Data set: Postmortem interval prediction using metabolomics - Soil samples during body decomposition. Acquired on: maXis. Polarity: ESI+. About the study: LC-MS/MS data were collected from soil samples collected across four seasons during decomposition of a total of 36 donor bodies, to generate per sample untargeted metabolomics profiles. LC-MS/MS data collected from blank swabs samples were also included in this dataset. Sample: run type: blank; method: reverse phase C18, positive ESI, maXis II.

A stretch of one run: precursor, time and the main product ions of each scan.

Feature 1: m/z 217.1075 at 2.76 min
105.0367:100 106.0398:12 152.8647:11 183.0175:15 188.1193:21 195.0491:33 197.0115:24 204.0586:15 215.0025:19 215.0264:45 217.1097:58

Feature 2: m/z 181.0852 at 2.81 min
105.0333:14 113.9669:12 157.9759:32 159.9374:16 159.9550:13 159.9709:14 177.9754:11 181.0827:100

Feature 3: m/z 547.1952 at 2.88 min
202.9385:5 228.8627:9 233.0816:19 234.0756:5 245.1200:5 283.0219:6 336.9661:6 337.0513:20 337.1037:100 338.1167:41 338.7980:2 339.1165:3 345.2484:4 394.1248:6 447.1068:6 451.9528:4 508.4717:5 515.3555:1

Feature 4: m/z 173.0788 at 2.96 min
95.0825:19 136.0833:62 150.0128:100 155.1071:54 155.9964:47 158.9584:66 168.0302:61

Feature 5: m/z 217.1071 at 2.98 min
105.0330:100 106.0418:17 135.1190:21 139.0815:19 160.9779:10 163.0151:16 176.1116:19 178.9778:22 179.0086:13 195.0271:18 196.9567:15 197.0097:16 215.0146:16 215.0274:18

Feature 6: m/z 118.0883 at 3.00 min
90.8999:100

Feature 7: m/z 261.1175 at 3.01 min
210.8040:32 233.1286:100 243.0817:56 249.0215:73 257.9937:70

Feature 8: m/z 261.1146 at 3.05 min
106.0364:28 144.9216:9 157.9676:9 202.0556:19 216.2221:7 219.0700:35 221.1002:5 234.9238:22 261.1176:100

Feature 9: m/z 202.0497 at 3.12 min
95.0868:100 151.0559:34 167.1065:40 195.0516:84

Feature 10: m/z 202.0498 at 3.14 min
165.0987:14 184.1359:8 185.1166:9 202.0483:100

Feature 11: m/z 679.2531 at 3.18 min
163.0411:1 337.1029:47 338.1071:7 339.1192:2 355.2057:1 365.1348:100 365.9915:1 366.0956:4 366.1375:20 367.1457:4 367.2489:1 553.2203:1 677.3584:1

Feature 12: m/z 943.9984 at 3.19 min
91.9966:7 129.0478:9 193.8099:8 206.0988:6 321.1519:6 337.0857:30 337.1292:15 366.1478:13 403.7299:3 453.9224:10 533.2314:7 539.6473:3 545.9805:20 633.3328:9 643.9662:9 805.8710:8 827.2463:9 901.9909:9 941.5363:10 943.9940:100

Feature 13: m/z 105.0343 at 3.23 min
104.9825:18 105.0057:19 105.0343:100 105.0647:17

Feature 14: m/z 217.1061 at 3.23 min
105.0344:100 113.9663:13 160.9651:18 188.1415:19 199.1033:23 214.9973:19 215.0188:17

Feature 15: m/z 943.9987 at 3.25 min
321.9481:7 337.0942:15 337.2007:8 395.8081:3 514.7949:7 549.9420:8 551.1799:2 628.8340:6 657.9394:8 664.0465:8 665.3781:4 737.2067:6 790.0249:13 826.0956:5 831.1490:9 886.4746:6 901.9422:7 943.9957:100

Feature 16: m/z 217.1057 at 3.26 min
105.0112:30 105.0370:100 121.1001:21 160.9910:21 215.0133:23

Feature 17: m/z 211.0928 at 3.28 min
105.0378:39 106.0398:15 149.0192:16 149.0378:14 149.0631:100 150.0486:17 154.0043:9 163.0284:15 193.0892:14 195.2458:5

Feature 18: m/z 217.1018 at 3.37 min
105.0190:36 105.0369:100 107.0358:17 114.9980:12 128.8256:7 160.9843:26 163.1022:17 178.9857:10 178.9994:13 198.1479:7 207.0698:32 215.0077:16 217.1024:65

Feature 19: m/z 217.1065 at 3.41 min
95.0800:12 104.9984:9 105.0326:100 106.0363:13 118.0338:10 160.9908:18 163.1031:14 193.2054:8 197.0105:25 215.0023:15 215.0287:15 217.1063:86

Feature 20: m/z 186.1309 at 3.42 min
97.1047:16 104.0653:19 145.0993:25 163.1115:100 181.1234:15 186.1312:46

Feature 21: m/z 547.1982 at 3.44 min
131.9762:6 203.0300:6 227.0621:4 229.9250:7 233.0275:5 233.0798:25 234.0560:8 263.0834:5 283.0252:8 286.8687:5 299.9361:4 319.1820:5 331.9536:5 337.0445:4 337.1052:100 338.1115:28 339.2032:6 365.1099:5 368.9740:5 398.0825:8 402.1622:4 407.0237:6

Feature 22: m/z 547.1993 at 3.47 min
115.9538:4 135.0134:6 180.0137:5 203.0667:5 217.0771:4 234.0768:4 319.9205:6 326.9663:3 336.9822:4 337.0279:10 337.1035:100 338.1146:30 361.8255:3 362.9629:6 373.1721:4 453.9348:2 467.0502:5 506.2754:6 509.0699:6 509.3012:3 511.1577:9 515.2737:3

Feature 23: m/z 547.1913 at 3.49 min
109.0255:6 115.9601:10 164.0303:9 217.9444:5 231.1038:4 233.0804:19 235.9321:6 236.0788:4 245.9490:3 319.9283:6 337.1041:100 338.0806:28 338.1059:39 340.1071:6 354.1692:3 360.8324:4 371.0909:5 417.7509:3 437.0029:5 511.1677:6 513.1404:3 526.9995:13

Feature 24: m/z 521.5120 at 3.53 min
165.1247:29 225.0477:21 241.9151:25 247.0978:22 250.8873:26 260.9800:23 288.9887:25 321.9325:22 337.0518:31 337.0980:100 339.1204:19 341.9019:31 365.1150:19 407.0577:28 455.9140:18 480.5007:37 496.0217:24 498.4903:25 499.0166:27 507.4250:30 507.4852:24 509.4966:22

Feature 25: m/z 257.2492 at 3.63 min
111.0886:29 125.9005:5 152.1477:30 193.0796:19 241.1006:22 257.2476:100

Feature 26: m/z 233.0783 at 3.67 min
102.8976:3 105.0313:8 163.0793:9 167.0187:7 178.9863:7 197.0106:6 204.0925:5 216.1328:5 233.0787:100

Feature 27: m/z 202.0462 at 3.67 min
146.2923:2 156.4753:3 202.0499:100

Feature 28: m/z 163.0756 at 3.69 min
105.0342:44 163.0757:100

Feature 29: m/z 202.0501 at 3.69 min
88.0299:10 95.0835:11 157.0855:6 169.0394:12 174.2234:4 181.0858:4 200.1911:13 202.0465:100

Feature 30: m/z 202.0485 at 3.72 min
87.0196:10 140.8694:3 183.1402:6 184.1298:9 185.0453:3 185.1009:14 190.0082:9 191.1005:2 202.0473:100

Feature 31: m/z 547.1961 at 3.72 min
150.9787:7 228.9156:5 233.0780:12 233.9774:4 234.0716:5 246.9280:6 249.0452:3 285.0674:4 337.0057:9 337.0446:5 337.0999:100 338.0246:4 338.1064:18 339.0597:4 351.1078:3 365.1115:3 365.1399:5 370.9848:3 390.0433:3 447.1057:3 451.9900:3 544.9064:2

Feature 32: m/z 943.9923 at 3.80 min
300.9995:10 365.1122:6 418.9339:10 433.9396:4 451.0004:7 478.9630:9 480.4100:10 483.3182:6 514.9917:9 545.9640:7 602.0488:7 609.9844:9 617.0772:6 631.2515:14 663.3392:6 675.4236:11 728.7393:6 799.0720:13 902.0094:7 904.9625:6 921.8830:8 943.9839:100

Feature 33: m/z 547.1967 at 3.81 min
117.1003:3 133.9673:8 217.0261:7 229.9132:5 231.1019:5 233.0449:3 233.0795:12 298.0096:4 321.8834:5 336.9576:4 336.9793:4 337.1039:100 338.0358:11 338.0960:14 338.1148:20 339.1072:3 339.2000:4 365.1136:6 476.8703:4 486.1579:4 504.2060:6 545.1306:4

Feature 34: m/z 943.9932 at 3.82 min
326.7551:4 337.1013:3 339.0813:6 354.8448:4 383.2090:3 389.0561:3 407.0599:3 438.8477:2 449.1053:3 480.9805:5 481.0175:4 515.3145:3 528.7538:3 545.9479:4 553.6902:3 604.7186:5 616.9339:3 626.9728:4 664.3804:4 665.5558:3 685.1495:4 943.9966:100

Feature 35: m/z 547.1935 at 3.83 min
118.0002:4 133.9640:4 178.0905:7 185.9984:7 232.0665:4 232.9202:5 233.0482:5 233.0698:19 234.0813:4 259.9327:4 328.9424:6 336.9949:5 337.0654:25 337.1024:100 338.1070:16 339.2061:4 366.1494:4 408.0492:6 417.2096:7 468.8128:4 491.3177:3 500.1013:4

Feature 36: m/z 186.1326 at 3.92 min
89.0442:3 89.9087:7 105.0351:9 127.0905:10 128.9472:11 145.0826:9 145.1006:11 162.8499:13 163.0991:38 163.1151:56 164.1177:26 164.9717:9 181.0073:3 181.0970:12 181.1259:20 182.1250:8 186.1314:100

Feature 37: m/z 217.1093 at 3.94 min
105.0322:100 160.9935:37 181.0324:29 197.0107:21 215.0163:58

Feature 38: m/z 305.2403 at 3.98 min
105.0362:68 163.1015:99 185.1482:53 232.9895:47 239.0098:67 245.0721:35 249.2853:51 256.9820:72 258.7299:27 267.0414:73 268.1018:100 283.0935:73 285.0786:44 287.0495:51 303.0929:77 303.1730:43

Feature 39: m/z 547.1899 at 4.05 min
131.9713:5 133.9506:8 221.1154:7 226.9972:5 233.0082:6 233.0788:31 234.0842:6 235.0789:5 245.9710:6 281.0903:7 313.2230:5 337.0058:4 337.0378:13 337.1060:100 338.0273:8 338.0781:4 338.1111:19 339.1151:14 366.1238:7 367.1060:4 511.1419:5 512.1459:5

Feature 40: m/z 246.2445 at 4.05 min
123.1163:64 163.0161:60 203.0153:51 203.0391:87 204.0926:75 227.1843:100

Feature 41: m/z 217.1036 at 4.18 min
105.0369:100 106.9036:20 133.9637:21 177.0950:27 195.0335:31 215.0185:32

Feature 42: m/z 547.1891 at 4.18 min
195.0267:5 206.9355:8 233.0569:7 233.0781:23 267.0566:5 313.0597:5 317.1890:6 337.0208:6 337.1041:100 338.0981:27 339.1120:6 365.1246:5 371.0893:7 432.9500:5 472.9372:5 481.0971:7 483.2884:6 508.7274:5 508.9630:6 513.1584:5 527.0084:5 530.2582:5

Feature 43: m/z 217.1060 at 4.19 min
215.0444:5 217.1041:100

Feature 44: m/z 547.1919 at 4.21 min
115.9603:5 233.0757:17 246.0388:7 331.1167:7 337.0999:100 337.7059:2 337.8814:3 338.0721:10 338.1072:28 338.8401:3 339.2280:7 340.1915:3 392.9319:4 499.1254:5 507.0850:6 512.1615:7 513.2621:4 521.4214:8 526.9949:8 545.1616:4

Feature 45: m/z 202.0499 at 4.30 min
85.1049:8 125.0057:3 132.1078:6 147.1245:10 162.9632:8 182.0482:8 202.0487:100

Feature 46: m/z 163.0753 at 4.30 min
105.0394:14 163.0753:100

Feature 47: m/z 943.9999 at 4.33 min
175.0386:9 255.2240:4 267.1497:7 338.0694:8 361.1927:2 366.1228:5 366.6979:5 382.8642:3 406.0551:4 436.9976:5 458.2852:3 620.8361:5 663.2346:8 663.3256:5 665.1014:9 731.3701:2 943.9987:100

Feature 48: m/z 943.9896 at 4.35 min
168.9652:4 255.1928:8 263.0284:6 337.1010:13 349.1919:9 407.0461:6 457.0393:7 476.2928:8 499.0680:9 513.9425:5 599.0043:7 632.9278:6 633.3464:5 643.1307:10 675.3376:8 707.0050:9 801.4673:5 902.9657:9 903.1620:6 911.3363:5 943.9939:100

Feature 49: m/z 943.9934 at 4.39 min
233.0837:6 297.7170:2 298.9695:4 337.1115:9 365.1266:6 366.0506:4 394.9593:11 409.0430:6 499.2258:8 519.2697:8 520.9678:9 545.9450:4 562.0793:3 620.5092:10 626.8802:11 635.3136:3 789.9861:2 885.6722:10 885.8174:5 888.1968:3 924.6241:7 943.9971:100

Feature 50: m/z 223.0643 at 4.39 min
163.0347:26 190.9995:40 202.9337:32 207.0328:22 209.0155:30 210.0205:28 223.0639:100

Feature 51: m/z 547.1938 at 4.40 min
115.9655:6 116.9612:8 131.9810:9 133.9697:11 174.0843:7 233.0785:22 236.8855:7 312.2045:6 321.2119:6 337.0517:16 337.1023:100 338.0600:8 338.1097:23 339.0898:7 340.1195:6 344.1525:5 369.9332:7 389.0653:8 454.9411:4 505.2286:7 523.3516:4 527.0231:7

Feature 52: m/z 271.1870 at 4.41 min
105.0283:5 111.1478:5 160.0649:5 211.1978:3 228.0158:5 229.2145:4 233.0418:4 234.0767:8 234.2341:6 249.0698:3 253.2095:4 254.1345:2 271.1881:100

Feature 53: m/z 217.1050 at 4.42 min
105.0075:13 105.0329:47 106.0312:13 154.9824:20 161.0438:20 195.0370:13 214.9904:17 215.0209:16 217.1048:100

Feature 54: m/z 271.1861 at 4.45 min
117.9938:19 211.1782:19 215.0147:21 230.0463:20 250.0953:14 265.8087:12 271.1861:100

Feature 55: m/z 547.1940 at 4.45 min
194.9334:9 233.0792:13 236.1999:5 247.9369:7 251.1148:5 267.0565:7 299.9326:6 336.3779:8 337.1124:100 338.1121:25 339.0644:11 339.1191:17 376.8457:6 389.0192:6 399.0563:5 448.0032:6 504.2990:8 513.0965:7 526.9905:7 543.9279:10 544.2939:8 545.0989:9

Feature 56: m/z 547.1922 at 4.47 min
115.9557:4 233.0491:7 233.0717:18 234.0874:7 235.0805:4 311.2049:7 337.0999:100 337.9960:3 338.0557:9 338.1102:32 365.1347:11 374.8860:4 388.1891:4 399.0662:4 407.0616:4 426.9559:4 433.1155:4 468.9892:3 511.1103:6 517.0772:3 520.9994:3 532.7220:3

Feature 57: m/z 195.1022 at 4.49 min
105.0353:100 149.1160:56 153.1015:85 171.9689:75

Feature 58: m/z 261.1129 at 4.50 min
146.0368:100 226.9632:91 243.1528:86

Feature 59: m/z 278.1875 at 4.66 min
105.0334:64 135.1130:100 137.1011:75 170.1513:19 179.1274:66 239.0041:17 243.1248:28 248.9541:25 261.0172:56

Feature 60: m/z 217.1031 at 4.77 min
105.0349:68 116.0052:16 160.9915:3 179.0036:10 196.9873:13 197.0174:24 215.0209:27 217.1058:100

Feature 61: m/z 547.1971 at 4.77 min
180.9868:13 233.0789:36 245.0681:4 246.1225:13 263.0891:8 271.9202:7 312.1472:8 319.1999:8 337.0186:20 337.0474:20 337.1059:100 337.1620:3 338.1065:34 357.1641:8 365.1400:2 366.1434:10 384.1168:5 397.0691:7 463.8055:2 523.9800:7 525.9545:8

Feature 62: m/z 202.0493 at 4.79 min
114.0293:8 140.9673:3 174.0536:11 198.0098:10 202.0488:100

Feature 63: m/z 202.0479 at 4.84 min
125.0972:13 126.0449:4 161.1339:10 202.0486:100
